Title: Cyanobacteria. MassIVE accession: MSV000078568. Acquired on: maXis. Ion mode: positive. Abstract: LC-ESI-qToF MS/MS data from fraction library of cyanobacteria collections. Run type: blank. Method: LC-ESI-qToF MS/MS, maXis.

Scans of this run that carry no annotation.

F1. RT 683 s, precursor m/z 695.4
#1 227.0 (rel. 0.40)
#2 301.2 (rel. 0.27)
#3 420.9 (rel. 0.26)
#4 430.9 (rel. 0.36)
#5 627.5 (rel. 0.84)
#6 628.5 (rel. 0.31)
#7 692.6 (rel. 0.46)
#8 693.5 (rel. 0.47)
#9 693.6 (rel. 0.50)
#10 695.4 (rel. 1.00)

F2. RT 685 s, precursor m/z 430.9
#1 45.6 (rel. 0.08)
#2 128.0 (rel. 0.08)
#3 159.0 (rel. 0.35)
#4 227.0 (rel. 1.00)
#5 229.0 (rel. 0.08)
#6 245.0 (rel. 0.08)
#7 387.2 (rel. 0.10)
#8 428.2 (rel. 0.09)
#9 428.7 (rel. 0.16)
#10 429.3 (rel. 0.08)

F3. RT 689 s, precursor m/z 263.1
#1 92.7 (rel. 0.05)
#2 93.2 (rel. 0.04)
#3 163.1 (rel. 0.04)
#4 164.4 (rel. 0.04)
#5 172.0 (rel. 0.07)
#6 219.9 (rel. 0.06)
#7 220.7 (rel. 0.07)
#8 261.1 (rel. 1.00)
#9 263.1 (rel. 0.53)
#10 263.2 (rel. 0.25)

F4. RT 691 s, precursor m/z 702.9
#1 159.0 (rel. 0.09)
#2 226.9 (rel. 0.43)
#3 294.9 (rel. 0.10)
#4 362.9 (rel. 0.29)
#5 430.9 (rel. 1.00)
#6 432.9 (rel. 0.10)
#7 498.9 (rel. 0.20)
#8 566.9 (rel. 0.25)
#9 699.0 (rel. 0.25)
#10 699.5 (rel. 0.23)

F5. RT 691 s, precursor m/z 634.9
#1 159.0 (rel. 0.55)
#2 227.0 (rel. 1.00)
#3 294.9 (rel. 0.26)
#4 311.0 (rel. 0.12)
#5 362.9 (rel. 0.99)
#6 430.9 (rel. 0.93)
#7 468.7 (rel. 0.12)
#8 498.9 (rel. 0.19)
#9 569.3 (rel. 0.12)
#10 598.4 (rel. 0.10)

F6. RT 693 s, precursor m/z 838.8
#1 159.0 (rel. 0.45)
#2 227.0 (rel. 1.00)
#3 294.9 (rel. 0.13)
#4 362.9 (rel. 0.45)
#5 430.9 (rel. 0.22)
#6 498.9 (rel. 0.17)
#7 566.9 (rel. 0.43)
#8 634.9 (rel. 0.16)
#9 702.9 (rel. 0.39)
#10 770.9 (rel. 0.27)

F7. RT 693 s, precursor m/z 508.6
#1 134.0 (rel. 0.06)
#2 184.9 (rel. 0.06)
#3 204.0 (rel. 0.06)
#4 227.0 (rel. 0.10)
#5 284.3 (rel. 0.06)
#6 317.6 (rel. 0.06)
#7 371.2 (rel. 0.07)
#8 451.8 (rel. 0.06)
#9 508.3 (rel. 0.06)
#10 508.6 (rel. 1.00)

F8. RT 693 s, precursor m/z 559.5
#1 74.7 (rel. 0.12)
#2 227.0 (rel. 0.08)
#3 321.4 (rel. 0.09)
#4 354.9 (rel. 0.07)
#5 493.1 (rel. 0.07)
#6 524.9 (rel. 0.06)
#7 556.3 (rel. 0.08)
#8 557.4 (rel. 0.06)
#9 559.4 (rel. 0.25)
#10 559.5 (rel. 1.00)

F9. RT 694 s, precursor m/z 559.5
#1 159.0 (rel. 0.11)
#2 216.9 (rel. 0.14)
#3 285.0 (rel. 0.08)
#4 413.6 (rel. 0.09)
#5 514.0 (rel. 0.08)
#6 556.2 (rel. 0.09)
#7 557.5 (rel. 0.12)
#8 557.8 (rel. 0.08)
#9 559.4 (rel. 0.26)
#10 559.5 (rel. 1.00)

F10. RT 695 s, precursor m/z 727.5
#1 685.4 (rel. 1.00)
#2 686.4 (rel. 0.58)
#3 687.4 (rel. 0.21)
#4 727.5 (rel. 0.05)

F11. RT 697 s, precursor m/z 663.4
#1 227.0 (rel. 0.52)
#2 362.9 (rel. 0.22)
#3 383.1 (rel. 0.26)
#4 439.2 (rel. 0.66)
#5 440.2 (rel. 0.22)
#6 495.3 (rel. 1.00)
#7 496.3 (rel. 0.39)
#8 551.3 (rel. 0.21)
#9 661.4 (rel. 0.27)
#10 663.5 (rel. 0.88)

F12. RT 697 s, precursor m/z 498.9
#1 159.0 (rel. 0.17)
#2 184.9 (rel. 0.07)
#3 227.0 (rel. 1.00)
#4 228.0 (rel. 0.09)
#5 294.9 (rel. 0.09)
#6 362.9 (rel. 0.40)
#7 430.9 (rel. 0.09)
#8 455.3 (rel. 0.08)
#9 495.6 (rel. 0.08)
#10 496.8 (rel. 0.11)

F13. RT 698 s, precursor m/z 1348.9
#1 227.0 (rel. 0.09)
#2 305.0 (rel. 0.05)
#3 430.9 (rel. 0.05)
#4 511.2 (rel. 0.05)
#5 523.3 (rel. 0.05)
#6 685.4 (rel. 1.00)
#7 686.4 (rel. 0.57)
#8 687.5 (rel. 0.10)
#9 727.5 (rel. 0.06)
#10 1348.9 (rel. 0.06)

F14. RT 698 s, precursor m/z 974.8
#1 159.0 (rel. 0.18)
#2 227.0 (rel. 1.00)
#3 294.9 (rel. 0.23)
#4 309.1 (rel. 0.42)
#5 315.2 (rel. 0.17)
#6 362.9 (rel. 0.28)
#7 430.9 (rel. 0.25)
#8 685.4 (rel. 0.24)
#9 702.9 (rel. 0.33)
#10 770.9 (rel. 0.18)

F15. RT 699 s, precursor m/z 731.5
#1 227.0 (rel. 0.05)
#2 685.4 (rel. 0.07)
#3 686.4 (rel. 1.00)
#4 687.4 (rel. 0.62)
#5 688.4 (rel. 0.14)
#6 689.4 (rel. 0.04)
#7 727.5 (rel. 0.05)
#8 728.0 (rel. 0.07)

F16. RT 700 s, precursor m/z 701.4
#1 159.0 (rel. 0.39)
#2 227.0 (rel. 0.61)
#3 362.9 (rel. 0.43)
#4 430.9 (rel. 1.00)
#5 498.9 (rel. 0.36)
#6 566.9 (rel. 0.18)
#7 698.5 (rel. 0.47)
#8 699.0 (rel. 0.43)
#9 699.5 (rel. 0.23)
#10 701.4 (rel. 0.96)

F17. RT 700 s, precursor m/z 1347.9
#1 227.0 (rel. 0.07)
#2 430.9 (rel. 0.08)
#3 431.9 (rel. 0.05)
#4 634.9 (rel. 0.05)
#5 685.4 (rel. 1.00)
#6 686.4 (rel. 0.39)
#7 687.4 (rel. 0.15)
#8 1207.0 (rel. 0.06)
#9 1280.8 (rel. 0.05)
#10 1347.9 (rel. 0.13)

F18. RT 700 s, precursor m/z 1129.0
#1 227.0 (rel. 0.33)
#2 362.9 (rel. 0.15)
#3 378.9 (rel. 0.13)
#4 466.5 (rel. 1.00)
#5 467.5 (rel. 0.29)
#6 467.6 (rel. 0.12)
#7 498.9 (rel. 0.17)
#8 685.4 (rel. 0.21)
#9 686.4 (rel. 0.14)
#10 838.8 (rel. 0.21)

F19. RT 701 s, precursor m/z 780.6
#1 87.5 (rel. 0.14)
#2 118.1 (rel. 0.25)
#3 122.1 (rel. 1.00)
#4 122.1 (rel. 0.13)
#5 159.0 (rel. 0.14)
#6 226.9 (rel. 0.36)
#7 362.9 (rel. 0.14)
#8 685.4 (rel. 0.33)
#9 686.4 (rel. 0.23)
#10 777.6 (rel. 0.14)

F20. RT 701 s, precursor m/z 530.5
#1 159.0 (rel. 0.08)
#2 227.0 (rel. 0.41)
#3 258.5 (rel. 0.04)
#4 294.9 (rel. 0.05)
#5 340.1 (rel. 0.04)
#6 362.9 (rel. 0.05)
#7 489.0 (rel. 0.04)
#8 528.6 (rel. 0.13)
#9 530.4 (rel. 0.05)
#10 530.5 (rel. 1.00)

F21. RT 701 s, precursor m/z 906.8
#1 159.0 (rel. 0.15)
#2 227.0 (rel. 1.00)
#3 362.9 (rel. 0.15)
#4 430.9 (rel. 0.31)
#5 498.9 (rel. 0.29)
#6 538.3 (rel. 0.14)
#7 634.9 (rel. 0.32)
#8 702.9 (rel. 0.21)
#9 770.9 (rel. 0.12)
#10 903.6 (rel. 0.16)

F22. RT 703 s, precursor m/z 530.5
#1 91.0 (rel. 0.04)
#2 159.0 (rel. 0.03)
#3 227.0 (rel. 0.23)
#4 228.0 (rel. 0.02)
#5 294.9 (rel. 0.02)
#6 307.9 (rel. 0.02)
#7 362.9 (rel. 0.03)
#8 521.4 (rel. 0.02)
#9 528.5 (rel. 0.05)
#10 530.5 (rel. 1.00)

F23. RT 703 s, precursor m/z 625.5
#1 282.3 (rel. 0.13)
#2 311.3 (rel. 0.16)
#3 340.4 (rel. 0.10)
#4 435.4 (rel. 0.08)
#5 582.5 (rel. 0.12)
#6 583.5 (rel. 0.20)
#7 614.6 (rel. 0.08)
#8 625.3 (rel. 0.08)
#9 625.5 (rel. 1.00)
#10 625.6 (rel. 0.09)

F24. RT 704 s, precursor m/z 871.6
#1 159.0 (rel. 0.32)
#2 227.0 (rel. 1.00)
#3 430.9 (rel. 0.44)
#4 498.9 (rel. 0.30)
#5 566.9 (rel. 0.40)
#6 592.3 (rel. 0.24)
#7 593.3 (rel. 0.55)
#8 634.9 (rel. 0.32)
#9 702.9 (rel. 0.31)
#10 871.6 (rel. 0.88)

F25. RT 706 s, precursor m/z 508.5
#1 227.0 (rel. 0.02)
#2 256.3 (rel. 0.06)
#3 257.3 (rel. 0.02)
#4 284.3 (rel. 0.06)
#5 304.9 (rel. 0.02)
#6 371.2 (rel. 0.02)
#7 439.2 (rel. 0.02)
#8 440.2 (rel. 0.02)
#9 508.5 (rel. 1.00)
#10 508.7 (rel. 0.02)

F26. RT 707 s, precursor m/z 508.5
#1 227.0 (rel. 0.02)
#2 256.3 (rel. 0.03)
#3 257.3 (rel. 0.02)
#4 284.3 (rel. 0.03)
#5 326.3 (rel. 0.01)
#6 371.2 (rel. 0.02)
#7 439.1 (rel. 0.03)
#8 506.5 (rel. 0.02)
#9 508.4 (rel. 0.02)
#10 508.5 (rel. 1.00)

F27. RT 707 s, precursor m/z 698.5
#1 97.4 (rel. 0.13)
#2 227.0 (rel. 1.00)
#3 301.2 (rel. 0.12)
#4 430.9 (rel. 0.33)
#5 498.9 (rel. 0.27)
#6 532.3 (rel. 0.13)
#7 566.9 (rel. 0.37)
#8 608.1 (rel. 0.12)
#9 698.5 (rel. 0.50)
#10 698.7 (rel. 0.12)

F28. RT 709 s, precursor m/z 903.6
#1 227.0 (rel. 1.00)
#2 294.9 (rel. 0.14)
#3 362.9 (rel. 0.23)
#4 430.9 (rel. 0.26)
#5 498.9 (rel. 0.11)
#6 538.3 (rel. 0.11)
#7 566.9 (rel. 0.12)
#8 634.9 (rel. 0.16)
#9 702.9 (rel. 0.22)
#10 903.6 (rel. 0.24)

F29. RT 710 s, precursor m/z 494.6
#1 91.0 (rel. 0.08)
#2 113.0 (rel. 0.05)
#3 159.0 (rel. 0.10)
#4 227.0 (rel. 0.43)
#5 294.9 (rel. 0.05)
#6 362.9 (rel. 0.13)
#7 425.1 (rel. 0.08)
#8 430.9 (rel. 0.06)
#9 493.0 (rel. 0.06)
#10 494.6 (rel. 1.00)

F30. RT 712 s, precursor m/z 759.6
#1 227.0 (rel. 0.06)
#2 423.2 (rel. 0.04)
#3 535.3 (rel. 0.06)
#4 536.3 (rel. 0.03)
#5 647.5 (rel. 0.10)
#6 648.5 (rel. 0.03)
#7 728.0 (rel. 0.05)
#8 756.5 (rel. 0.03)
#9 757.0 (rel. 0.05)
#10 759.6 (rel. 1.00)

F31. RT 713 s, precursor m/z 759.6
#1 227.0 (rel. 0.03)
#2 535.3 (rel. 0.06)
#3 537.3 (rel. 0.03)
#4 647.4 (rel. 0.12)
#5 648.5 (rel. 0.08)
#6 671.5 (rel. 0.03)
#7 692.6 (rel. 0.02)
#8 757.0 (rel. 0.04)
#9 757.5 (rel. 0.03)
#10 759.6 (rel. 1.00)

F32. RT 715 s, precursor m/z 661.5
#1 201.0 (rel. 0.13)
#2 225.1 (rel. 0.14)
#3 227.0 (rel. 0.18)
#4 362.9 (rel. 0.16)
#5 430.9 (rel. 0.19)
#6 498.9 (rel. 0.19)
#7 657.4 (rel. 0.12)
#8 658.4 (rel. 0.11)
#9 661.5 (rel. 1.00)
#10 661.6 (rel. 0.15)

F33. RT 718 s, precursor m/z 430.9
#1 79.8 (rel. 0.04)
#2 159.0 (rel. 0.13)
#3 227.0 (rel. 1.00)
#4 228.0 (rel. 0.06)
#5 294.9 (rel. 0.05)
#6 311.3 (rel. 0.04)
#7 362.9 (rel. 0.12)
#8 428.2 (rel. 0.06)
#9 429.3 (rel. 0.09)
#10 431.3 (rel. 0.04)

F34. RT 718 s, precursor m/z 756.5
#1 227.0 (rel. 0.42)
#2 253.1 (rel. 0.45)
#3 498.9 (rel. 0.35)
#4 556.9 (rel. 0.36)
#5 648.5 (rel. 0.50)
#6 692.6 (rel. 1.00)
#7 693.6 (rel. 0.51)
#8 753.6 (rel. 0.36)
#9 754.6 (rel. 0.36)
#10 756.5 (rel. 0.92)

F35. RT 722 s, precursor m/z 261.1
#1 63.0 (rel. 0.06)
#2 104.0 (rel. 0.05)
#3 114.6 (rel. 0.06)
#4 140.7 (rel. 0.05)
#5 218.2 (rel. 0.05)
#6 259.1 (rel. 0.05)
#7 259.3 (rel. 0.08)
#8 261.0 (rel. 0.12)
#9 261.1 (rel. 1.00)
#10 261.2 (rel. 0.06)

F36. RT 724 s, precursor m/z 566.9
#1 159.0 (rel. 0.38)
#2 187.0 (rel. 0.08)
#3 227.0 (rel. 1.00)
#4 294.9 (rel. 0.19)
#5 362.9 (rel. 0.65)
#6 363.9 (rel. 0.11)
#7 430.9 (rel. 0.50)
#8 530.5 (rel. 0.12)
#9 564.5 (rel. 0.12)
#10 566.6 (rel. 0.24)

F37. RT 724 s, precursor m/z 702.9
#1 159.0 (rel. 0.44)
#2 227.0 (rel. 1.00)
#3 228.0 (rel. 0.18)
#4 362.9 (rel. 0.37)
#5 430.9 (rel. 0.95)
#6 431.9 (rel. 0.16)
#7 498.9 (rel. 0.44)
#8 566.9 (rel. 0.20)
#9 699.0 (rel. 0.14)
#10 699.5 (rel. 0.13)

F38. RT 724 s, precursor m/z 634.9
#1 159.0 (rel. 0.42)
#2 227.0 (rel. 1.00)
#3 228.0 (rel. 0.12)
#4 294.9 (rel. 0.13)
#5 362.9 (rel. 0.98)
#6 363.9 (rel. 0.19)
#7 388.3 (rel. 0.10)
#8 430.9 (rel. 0.73)
#9 431.9 (rel. 0.13)
#10 498.9 (rel. 0.24)

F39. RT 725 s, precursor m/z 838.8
#1 227.0 (rel. 1.00)
#2 362.9 (rel. 0.23)
#3 430.9 (rel. 0.42)
#4 498.9 (rel. 0.10)
#5 566.9 (rel. 0.20)
#6 567.9 (rel. 0.14)
#7 634.9 (rel. 0.26)
#8 702.9 (rel. 0.25)
#9 770.9 (rel. 0.21)
#10 838.8 (rel. 0.10)

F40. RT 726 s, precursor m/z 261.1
#1 173.6 (rel. 0.05)
#2 181.0 (rel. 0.06)
#3 190.0 (rel. 0.06)
#4 191.0 (rel. 0.06)
#5 191.6 (rel. 0.08)
#6 219.1 (rel. 0.06)
#7 259.0 (rel. 0.05)
#8 259.3 (rel. 0.09)
#9 261.0 (rel. 0.05)
#10 261.1 (rel. 1.00)

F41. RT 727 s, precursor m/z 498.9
#1 66.2 (rel. 0.06)
#2 91.0 (rel. 0.07)
#3 159.0 (rel. 0.14)
#4 201.0 (rel. 0.06)
#5 227.0 (rel. 1.00)
#6 228.0 (rel. 0.08)
#7 362.9 (rel. 0.23)
#8 430.9 (rel. 0.12)
#9 495.6 (rel. 0.11)
#10 496.6 (rel. 0.11)

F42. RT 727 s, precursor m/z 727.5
#1 227.0 (rel. 0.12)
#2 320.9 (rel. 0.05)
#3 684.8 (rel. 0.04)
#4 685.4 (rel. 1.00)
#5 686.4 (rel. 0.50)
#6 687.4 (rel. 0.16)
#7 688.5 (rel. 0.05)
#8 702.1 (rel. 0.04)
#9 724.6 (rel. 0.04)
#10 727.5 (rel. 0.07)

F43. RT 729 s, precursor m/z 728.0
#1 227.0 (rel. 0.06)
#2 411.9 (rel. 0.03)
#3 685.4 (rel. 1.00)
#4 686.4 (rel. 0.53)
#5 687.4 (rel. 0.15)
#6 688.5 (rel. 0.05)
#7 698.5 (rel. 0.03)
#8 724.7 (rel. 0.04)
#9 728.0 (rel. 0.07)
#10 728.1 (rel. 0.04)

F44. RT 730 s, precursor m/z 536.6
#1 256.3 (rel. 0.11)
#2 266.0 (rel. 0.07)
#3 270.3 (rel. 0.06)
#4 284.3 (rel. 0.16)
#5 284.3 (rel. 0.07)
#6 285.3 (rel. 0.09)
#7 518.6 (rel. 0.08)
#8 533.3 (rel. 0.06)
#9 534.6 (rel. 0.07)
#10 536.6 (rel. 1.00)

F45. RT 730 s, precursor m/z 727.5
#1 190.9 (rel. 0.04)
#2 227.0 (rel. 0.08)
#3 685.4 (rel. 1.00)
#4 686.4 (rel. 0.44)
#5 687.4 (rel. 0.14)
#6 688.4 (rel. 0.07)
#7 725.1 (rel. 0.04)
#8 725.4 (rel. 0.05)
#9 727.5 (rel. 0.16)
#10 727.6 (rel. 0.07)

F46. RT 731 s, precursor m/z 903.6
#1 227.0 (rel. 1.00)
#2 362.9 (rel. 0.54)
#3 430.9 (rel. 0.23)
#4 498.9 (rel. 0.20)
#5 566.9 (rel. 0.19)
#6 634.9 (rel. 0.26)
#7 702.9 (rel. 0.27)
#8 770.9 (rel. 0.24)
#9 899.7 (rel. 0.19)
#10 903.6 (rel. 0.30)

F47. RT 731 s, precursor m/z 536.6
#1 203.1 (rel. 0.04)
#2 266.0 (rel. 0.04)
#3 275.1 (rel. 0.04)
#4 282.3 (rel. 0.04)
#5 284.3 (rel. 0.10)
#6 285.0 (rel. 0.04)
#7 362.9 (rel. 0.07)
#8 516.4 (rel. 0.06)
#9 534.8 (rel. 0.04)
#10 536.6 (rel. 1.00)

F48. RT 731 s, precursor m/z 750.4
#1 227.0 (rel. 0.09)
#2 693.4 (rel. 0.07)
#3 709.4 (rel. 1.00)
#4 710.4 (rel. 0.30)
#5 711.4 (rel. 0.57)
#6 712.4 (rel. 0.21)
#7 746.9 (rel. 0.12)
#8 747.8 (rel. 0.12)
#9 748.7 (rel. 0.05)
#10 750.4 (rel. 0.06)

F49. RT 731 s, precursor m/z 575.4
#1 187.1 (rel. 0.11)
#2 226.9 (rel. 0.14)
#3 254.3 (rel. 0.12)
#4 284.3 (rel. 0.12)
#5 306.2 (rel. 0.11)
#6 371.2 (rel. 0.11)
#7 531.6 (rel. 0.10)
#8 572.6 (rel. 0.19)
#9 573.4 (rel. 0.16)
#10 575.4 (rel. 1.00)

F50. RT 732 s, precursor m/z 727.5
#1 159.0 (rel. 0.06)
#2 227.0 (rel. 0.08)
#3 445.2 (rel. 0.05)
#4 662.6 (rel. 0.05)
#5 672.3 (rel. 0.05)
#6 685.4 (rel. 1.00)
#7 686.4 (rel. 0.51)
#8 687.4 (rel. 0.14)
#9 727.5 (rel. 0.32)
#10 727.6 (rel. 0.06)

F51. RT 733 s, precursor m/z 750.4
#1 227.0 (rel. 0.05)
#2 362.9 (rel. 0.05)
#3 694.3 (rel. 0.05)
#4 709.4 (rel. 1.00)
#5 710.4 (rel. 0.53)
#6 711.4 (rel. 0.50)
#7 712.4 (rel. 0.24)
#8 713.4 (rel. 0.05)
#9 746.9 (rel. 0.06)
#10 747.8 (rel. 0.05)

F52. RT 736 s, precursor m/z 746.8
#1 693.4 (rel. 0.08)
#2 709.4 (rel. 1.00)
#3 710.4 (rel. 0.34)
#4 711.4 (rel. 0.16)
#5 746.8 (rel. 0.04)

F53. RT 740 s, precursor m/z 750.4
#1 709.4 (rel. 1.00)
#2 710.4 (rel. 0.45)
#3 711.4 (rel. 0.52)
#4 712.4 (rel. 0.18)
#5 713.4 (rel. 0.03)

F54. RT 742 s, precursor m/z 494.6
#1 91.0 (rel. 0.07)
#2 158.2 (rel. 0.07)
#3 159.0 (rel. 0.20)
#4 227.0 (rel. 0.31)
#5 256.3 (rel. 0.06)
#6 268.3 (rel. 0.06)
#7 362.9 (rel. 0.18)
#8 491.6 (rel. 0.07)
#9 492.5 (rel. 0.13)
#10 494.6 (rel. 1.00)

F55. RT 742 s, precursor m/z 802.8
#1 159.0 (rel. 0.33)
#2 227.0 (rel. 1.00)
#3 243.9 (rel. 0.21)
#4 294.9 (rel. 0.17)
#5 362.9 (rel. 0.18)
#6 430.9 (rel. 0.17)
#7 498.9 (rel. 0.22)
#8 530.8 (rel. 0.14)
#9 566.9 (rel. 0.21)
#10 634.9 (rel. 0.17)

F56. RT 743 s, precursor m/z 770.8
#1 159.0 (rel. 0.36)
#2 227.0 (rel. 1.00)
#3 235.2 (rel. 0.09)
#4 363.0 (rel. 0.28)
#5 431.0 (rel. 0.32)
#6 499.0 (rel. 0.50)
#7 500.0 (rel. 0.10)
#8 567.0 (rel. 0.37)
#9 703.0 (rel. 0.12)
#10 757.2 (rel. 0.09)

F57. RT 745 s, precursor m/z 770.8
#1 159.0 (rel. 0.41)
#2 227.0 (rel. 1.00)
#3 295.0 (rel. 0.14)
#4 363.0 (rel. 0.50)
#5 431.0 (rel. 0.44)
#6 432.0 (rel. 0.19)
#7 499.0 (rel. 0.52)
#8 567.0 (rel. 0.39)
#9 635.0 (rel. 0.26)
#10 703.0 (rel. 0.18)

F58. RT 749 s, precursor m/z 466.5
#1 89.5 (rel. 0.03)
#2 133.2 (rel. 0.02)
#3 214.3 (rel. 0.02)
#4 232.9 (rel. 0.03)
#5 242.3 (rel. 0.03)
#6 385.5 (rel. 0.02)
#7 464.8 (rel. 0.03)
#8 466.5 (rel. 0.02)
#9 466.5 (rel. 1.00)
#10 466.8 (rel. 0.02)

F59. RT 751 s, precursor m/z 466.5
#1 226.9 (rel. 0.08)
#2 242.3 (rel. 0.04)
#3 362.9 (rel. 0.03)
#4 411.1 (rel. 0.03)
#5 426.2 (rel. 0.03)
#6 464.8 (rel. 0.03)
#7 466.3 (rel. 0.03)
#8 466.5 (rel. 1.00)
#9 466.8 (rel. 0.03)
#10 466.8 (rel. 0.04)
